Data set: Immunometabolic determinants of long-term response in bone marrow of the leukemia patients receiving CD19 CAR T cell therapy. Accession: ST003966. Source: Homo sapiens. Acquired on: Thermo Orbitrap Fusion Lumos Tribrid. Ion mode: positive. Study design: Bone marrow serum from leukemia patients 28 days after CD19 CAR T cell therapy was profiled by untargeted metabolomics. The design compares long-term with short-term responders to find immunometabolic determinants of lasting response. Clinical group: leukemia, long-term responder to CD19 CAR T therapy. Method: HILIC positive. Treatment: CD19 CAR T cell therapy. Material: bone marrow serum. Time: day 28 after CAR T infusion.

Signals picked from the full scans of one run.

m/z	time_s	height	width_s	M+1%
327.251	613	2.6e5	40	-
177.007	613	2.3e5	20	-
284.011	613	2.2e5	9	-
116.986	613	2.2e5	22	-
177.958	613	1.8e5	27	-
374.939	613	1.6e5	8	-
98.975	613	1.6e6	19	-
338.968	613	1.6e6	18	9
158.996	613	5.9e5	19	-
154.005	613	4.4e5	17	-
272.937	613	3.5e5	20	-
237.979	613	2.5e5	79	-
159.008	613	2.1e5	27	-
143.995	614	5.5e5	16	-
316.002	614	4.2e5	10	-
140.008	615	3.1e5	8	-
140.009	615	2.5e5	2	-
317.959	615	1.7e5	22	-
125.107	619	5.3e5	9	-
126.137	620	1.2e6	10	-
126.091	621	3.2e5	17	-
139.988	626	6.6e5	6	-
200.997	628	1.5e6	144	-
139.988	628	6.9e5	11	-
104.992	628	6.1e5	36	-
157.975	629	1.0e6	121	-
125.107	629	5.9e5	8	-
159.970	629	4.1e5	143	-
140.007	629	1.7e5	9	-
175.985	630	2.7e5	114	-
175.001	631	2.1e5	107	-
74.096	631	7.7e5	61	-
125.107	631	7.4e5	10	-
106.086	633	3.2e5	14	-
118.086	634	3.9e5	15	-
280.954	635	3.0e5	95	-
141.005	640	4.6e5	2	-
106.086	640	3.4e5	13	-
104.992	640	7.1e5	54	-
125.107	640	6.3e5	4	-
